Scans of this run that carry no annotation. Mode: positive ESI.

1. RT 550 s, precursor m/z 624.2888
422.2480 ; intensité 11
477.2239 ; intensité 13
477.9893 ; intensité 11
485.2394 ; intensité 11
500.2174 ; intensité 12
503.2447 ; intensité 16
535.2687 ; intensité 27
536.2722 ; intensité 14
540.0057 ; intensité 18
545.2554 ; intensité 44
546.2561 ; intensité 23
547.2535 ; intensité 11
564.2711 ; intensité 17
573.2488 ; intensité 29
574.2521 ; intensité 17
605.2772 ; intensité 20
622.0295 ; intensité 100
624.2897 ; intensité 90

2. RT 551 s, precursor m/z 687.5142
156.1379 ; intensité 7
200.1636 ; intensité 100
201.1657 ; intensité 27
244.1883 ; intensité 7
670.4888 ; intensité 30
671.4902 ; intensité 4
673.4413 ; intensité 4
685.4009 ; intensité 7
685.4546 ; intensité 6
687.5157 ; intensité 29

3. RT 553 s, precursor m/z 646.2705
209.1412 ; intensité 12
456.2158 ; intensité 28
537.2277 ; intensité 15
585.2416 ; intensité 47
586.2592 ; intensité 26
627.2580 ; intensité 16
646.2714 ; intensité 100

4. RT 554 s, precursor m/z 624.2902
459.2161 ; intensité 7
476.2233 ; intensité 8
477.2251 ; intensité 6
485.2332 ; intensité 8
486.2052 ; intensité 7
503.2421 ; intensité 8
535.2675 ; intensité 9
536.2731 ; intensité 6
545.2549 ; intensité 100
546.2572 ; intensité 36
547.2594 ; intensité 8
564.2728 ; intensité 7
573.2501 ; intensité 37
574.2505 ; intensité 12
605.2748 ; intensité 25
606.2794 ; intensité 11
622.0299 ; intensité 18
624.2912 ; intensité 77

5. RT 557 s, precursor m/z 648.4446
180.1012 ; intensité 1
200.1641 ; intensité 3
201.1683 ; intensité 2
222.1451 ; intensité 1
238.1431 ; intensité 1
282.1626 ; intensité 1
299.1660 ; intensité 1
310.1990 ; intensité 1
398.2525 ; intensité 1
475.3025 ; intensité 2
536.3170 ; intensité 1
586.2477 ; intensité 1
628.2703 ; intensité 1
628.4726 ; intensité 1
645.2663 ; intensité 2
645.4938 ; intensité 1
646.2632 ; intensité 1
648.4449 ; intensité 100

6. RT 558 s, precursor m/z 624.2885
200.1642 ; intensité 46
331.9484 ; intensité 13
373.9648 ; intensité 7
393.9720 ; intensité 10
455.9920 ; intensité 11
477.2247 ; intensité 9
486.2008 ; intensité 9
500.2156 ; intensité 8
540.0050 ; intensité 22
545.2531 ; intensité 22
546.2594 ; intensité 21
564.2649 ; intensité 11
573.2435 ; intensité 20
574.2505 ; intensité 11
606.2778 ; intensité 9
622.0284 ; intensité 100
622.1222 ; intensité 7
624.2861 ; intensité 26

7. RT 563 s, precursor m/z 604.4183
182.0766 ; intensité 2
198.0734 ; intensité 1
200.1608 ; intensité 1
201.1658 ; intensité 1
223.1547 ; intensité 1
229.1551 ; intensité 1
238.1441 ; intensité 2
253.1619 ; intensité 1
255.1387 ; intensité 2
282.1673 ; intensité 1
285.1598 ; intensité 1
370.2216 ; intensité 1
398.2502 ; intensité 1
431.2700 ; intensité 1
492.2878 ; intensité 1
532.3403 ; intensité 1
601.3629 ; intensité 1
604.4183 ; intensité 100

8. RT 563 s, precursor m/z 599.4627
200.1648 ; intensité 100
201.1683 ; intensité 11
202.1683 ; intensité 4
582.4338 ; intensité 36
583.4394 ; intensité 16
584.4435 ; intensité 5

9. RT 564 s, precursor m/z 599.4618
144.0992 ; intensité 7
156.1373 ; intensité 6
200.1646 ; intensité 100
201.1668 ; intensité 14
582.4359 ; intensité 44
583.4379 ; intensité 19
584.4429 ; intensité 4
599.4707 ; intensité 6

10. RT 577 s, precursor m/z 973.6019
609.2966 ; intensité 3
628.9962 ; intensité 3
629.2742 ; intensité 100
630.2770 ; intensité 64
631.2764 ; intensité 14
632.2758 ; intensité 4

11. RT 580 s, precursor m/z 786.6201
147.0776 ; intensité 6
184.0725 ; intensité 58
395.3077 ; intensité 6
417.2953 ; intensité 15
418.3085 ; intensité 8
430.3283 ; intensité 5
629.2708 ; intensité 10
699.5507 ; intensité 53
700.5602 ; intensité 35
701.5583 ; intensité 13
712.5922 ; intensité 18
713.5914 ; intensité 15
714.5816 ; intensité 6
783.4696 ; intensité 6
784.4887 ; intensité 7
784.5745 ; intensité 14
786.6198 ; intensité 100

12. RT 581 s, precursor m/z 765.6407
140.0695 ; intensité 7
146.9880 ; intensité 9
162.1145 ; intensité 12
184.0726 ; intensité 13
236.1494 ; intensité 75
237.1484 ; intensité 11
329.2371 ; intensité 7
482.3831 ; intensité 34
483.3850 ; intensité 18
500.3936 ; intensité 100
501.3986 ; intensité 50
502.4009 ; intensité 8
575.5047 ; intensité 10
674.5491 ; intensité 10
675.5424 ; intensité 17
761.6147 ; intensité 24
762.6078 ; intensité 10
765.6435 ; intensité 98

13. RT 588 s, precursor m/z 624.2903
267.9418 ; intensité 9
331.9546 ; intensité 6
393.9717 ; intensité 15
413.9714 ; intensité 6
415.9573 ; intensité 7
455.9857 ; intensité 19
475.9915 ; intensité 11
477.2284 ; intensité 9
477.9907 ; intensité 15
535.2774 ; intensité 5
540.0045 ; intensité 19
545.2546 ; intensité 5
549.2530 ; intensité 7
564.2714 ; intensité 33
565.2713 ; intensité 9
622.0302 ; intensité 100
622.1168 ; intensité 7
624.2945 ; intensité 41

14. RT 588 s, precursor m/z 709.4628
475.3778 ; intensité 6
705.5065 ; intensité 3
706.4851 ; intensité 5
709.4622 ; intensité 100

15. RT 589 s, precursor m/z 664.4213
119.0852 ; intensité 5
216.1390 ; intensité 17
217.1451 ; intensité 12
218.1413 ; intensité 10
363.1866 ; intensité 4
449.2885 ; intensité 44
449.3434 ; intensité 3
450.2875 ; intensité 13
451.2937 ; intensité 4
475.3004 ; intensité 32
475.3870 ; intensité 4
476.3048 ; intensité 10
607.2860 ; intensité 4
608.2923 ; intensité 4
661.4202 ; intensité 3
661.5089 ; intensité 4
662.4415 ; intensité 4
664.4204 ; intensité 100

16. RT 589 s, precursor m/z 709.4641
117.0902 ; intensité 3
173.1284 ; intensité 3
236.1486 ; intensité 5
456.3721 ; intensité 5
474.3782 ; intensité 4
705.5051 ; intensité 5
706.5123 ; intensité 3
709.4638 ; intensité 100

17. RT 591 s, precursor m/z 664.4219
147.1194 ; intensité 6
216.1419 ; intensité 14
217.1451 ; intensité 9
218.1375 ; intensité 17
262.2469 ; intensité 4
449.2878 ; intensité 52
450.2924 ; intensité 10
475.3024 ; intensité 48
476.3071 ; intensité 14
645.4733 ; intensité 5
662.4497 ; intensité 7
664.4219 ; intensité 100

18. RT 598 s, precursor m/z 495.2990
413.2648 ; intensité 20
414.2682 ; intensité 18
415.2764 ; intensité 8
495.3001 ; intensité 100

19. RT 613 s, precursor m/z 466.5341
173.0079 ; intensité 5
466.5349 ; intensité 100

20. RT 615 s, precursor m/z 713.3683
131.0858 ; intensité 4
236.1492 ; intensité 12
254.0935 ; intensité 7
413.2537 ; intensité 4
456.3728 ; intensité 7
458.3805 ; intensité 4
474.3757 ; intensité 10
475.3869 ; intensité 5
485.3561 ; intensité 16
507.2684 ; intensité 8
535.2686 ; intensité 35
536.2716 ; intensité 14
685.3884 ; intensité 5
686.3719 ; intensité 6
710.5865 ; intensité 6
711.4349 ; intensité 4
711.5499 ; intensité 5
713.3689 ; intensité 100

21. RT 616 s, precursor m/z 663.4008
134.0674 ; intensité 9
155.0821 ; intensité 6
155.1048 ; intensité 5
161.0981 ; intensité 4
177.0891 ; intensité 11
311.1605 ; intensité 7
361.1747 ; intensité 6
363.2484 ; intensité 6
421.3225 ; intensité 6
449.2813 ; intensité 5
511.3151 ; intensité 10
512.3146 ; intensité 6
571.3395 ; intensité 7
603.3809 ; intensité 21
604.3820 ; intensité 8
605.3900 ; intensité 6
661.4551 ; intensité 10
663.3997 ; intensité 100

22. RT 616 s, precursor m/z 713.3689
129.0748 ; intensité 5
236.1499 ; intensité 6
254.1010 ; intensité 6
265.1923 ; intensité 5
456.3633 ; intensité 7
462.2350 ; intensité 7
474.3792 ; intensité 9
474.4380 ; intensité 8
475.3802 ; intensité 6
485.3589 ; intensité 21
486.3640 ; intensité 6
535.2713 ; intensité 32
536.2715 ; intensité 34
685.3699 ; intensité 8
686.3746 ; intensité 5
711.4106 ; intensité 10
711.6102 ; intensité 5
713.3675 ; intensité 100

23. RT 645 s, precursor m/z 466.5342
375.1587 ; intensité 5
466.5339 ; intensité 100

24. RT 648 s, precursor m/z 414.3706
301.1450 ; intensité 5
414.3715 ; intensité 100

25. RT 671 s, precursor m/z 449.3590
449.1974 ; intensité 4
449.3602 ; intensité 100

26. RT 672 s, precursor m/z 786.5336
123.0930 ; intensité 13
124.0872 ; intensité 100
125.0874 ; intensité 12
125.1071 ; intensité 17
126.0920 ; intensité 5
184.0697 ; intensité 9
495.2657 ; intensité 5
563.3844 ; intensité 5
663.4424 ; intensité 7

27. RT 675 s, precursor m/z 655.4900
403.2451 ; intensité 51
404.2483 ; intensité 12
653.4944 ; intensité 5
655.4897 ; intensité 100

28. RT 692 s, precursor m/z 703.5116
701.5144 ; intensité 5
701.5602 ; intensité 9
703.5136 ; intensité 100

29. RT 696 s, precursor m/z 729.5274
281.2485 ; intensité 5
282.2519 ; intensité 5
348.2718 ; intensité 4
685.4351 ; intensité 9
686.4421 ; intensité 6
726.6221 ; intensité 3
727.5283 ; intensité 5
727.6074 ; intensité 7
729.5275 ; intensité 100

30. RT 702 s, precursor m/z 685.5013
682.4990 ; intensité 7
683.5204 ; intensité 6
685.5024 ; intensité 100

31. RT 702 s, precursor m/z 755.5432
307.2637 ; intensité 4
752.5037 ; intensité 3
755.5444 ; intensité 100

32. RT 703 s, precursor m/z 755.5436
141.0540 ; intensité 5
686.5006 ; intensité 6
752.5919 ; intensité 8
753.4218 ; intensité 9
753.4824 ; intensité 6
753.5497 ; intensité 17
755.5424 ; intensité 100

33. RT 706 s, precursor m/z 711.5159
269.2441 ; intensité 6
301.1943 ; intensité 4
471.2998 ; intensité 7
707.5735 ; intensité 4
711.5149 ; intensité 100

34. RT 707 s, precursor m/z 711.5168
236.1477 ; intensité 3
474.3816 ; intensité 4
501.3591 ; intensité 3
711.5164 ; intensité 100

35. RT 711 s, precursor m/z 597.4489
366.1502 ; intensité 3
485.3307 ; intensité 5
522.5460 ; intensité 3
558.5622 ; intensité 4
595.3257 ; intensité 5
595.5249 ; intensité 3
597.4503 ; intensité 100

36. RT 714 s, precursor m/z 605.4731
215.0903 ; intensité 7
603.4465 ; intensité 6
603.5012 ; intensité 5
605.4727 ; intensité 100

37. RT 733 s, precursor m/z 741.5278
431.2681 ; intensité 3
500.3962 ; intensité 6
518.3375 ; intensité 3
569.4557 ; intensité 8
570.4521 ; intensité 5
571.4714 ; intensité 4
655.4920 ; intensité 21
656.4931 ; intensité 13
657.5013 ; intensité 3
738.5983 ; intensité 4
738.6417 ; intensité 6
739.4844 ; intensité 3
739.5543 ; intensité 8
739.6145 ; intensité 5
741.5292 ; intensité 100

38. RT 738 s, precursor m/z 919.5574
476.2189 ; intensité 14
477.2661 ; intensité 12
491.2380 ; intensité 15
492.2506 ; intensité 12
518.2267 ; intensité 22
534.2598 ; intensité 12
535.2321 ; intensité 15
550.2529 ; intensité 14
563.2634 ; intensité 18
578.2894 ; intensité 20
591.2563 ; intensité 25
604.2602 ; intensité 14
605.2766 ; intensité 17
609.2676 ; intensité 32
610.2693 ; intensité 13
651.2783 ; intensité 17
917.5394 ; intensité 21
919.5576 ; intensité 100

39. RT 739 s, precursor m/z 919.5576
477.2635 ; intensité 20
491.2452 ; intensité 17
506.2684 ; intensité 16
518.2291 ; intensité 14
519.2374 ; intensité 11
519.2730 ; intensité 15
534.2589 ; intensité 12
535.2674 ; intensité 21
536.2356 ; intensité 15
563.2654 ; intensité 24
564.2660 ; intensité 16
578.2889 ; intensité 29
579.2873 ; intensité 22
591.2580 ; intensité 14
604.2667 ; intensité 16
622.2772 ; intensité 11
651.2813 ; intensité 13
919.5573 ; intensité 100

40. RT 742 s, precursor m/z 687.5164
283.2620 ; intensité 3
481.2871 ; intensité 3
667.5555 ; intensité 3
684.5601 ; intensité 2
685.4449 ; intensité 6
685.5680 ; intensité 4
687.5195 ; intensité 100

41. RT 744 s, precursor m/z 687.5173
283.2635 ; intensité 1
431.2747 ; intensité 1
685.4380 ; intensité 5
685.5096 ; intensité 1
685.5656 ; intensité 2
687.5168 ; intensité 100

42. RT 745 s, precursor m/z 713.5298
309.2779 ; intensité 4
310.2849 ; intensité 5
710.5360 ; intensité 5
710.5888 ; intensité 4
711.4237 ; intensité 6
711.5135 ; intensité 6
713.5315 ; intensité 100

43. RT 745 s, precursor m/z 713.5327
117.0945 ; intensité 1
309.2788 ; intensité 5
310.2826 ; intensité 2
474.3792 ; intensité 2
709.5812 ; intensité 1
711.5295 ; intensité 1
711.5842 ; intensité 1
713.5333 ; intensité 100

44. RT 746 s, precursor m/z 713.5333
309.2767 ; intensité 1
310.2831 ; intensité 2
311.2857 ; intensité 1
431.2832 ; intensité 1
601.4036 ; intensité 1
641.4170 ; intensité 1
709.5743 ; intensité 1
710.5757 ; intensité 1
713.5328 ; intensité 100

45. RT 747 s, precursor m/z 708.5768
121.0662 ; intensité 4
156.1386 ; intensité 5
233.1834 ; intensité 3
243.1660 ; intensité 4
309.2792 ; intensité 100
310.2826 ; intensité 24
311.2828 ; intensité 8
431.2761 ; intensité 3
607.4032 ; intensité 4
641.4923 ; intensité 4
706.4752 ; intensité 4
708.5753 ; intensité 56

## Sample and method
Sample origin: Cyanobacteria
Mass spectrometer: maXis
Project: Cyanobacteria Plate 32 33 34
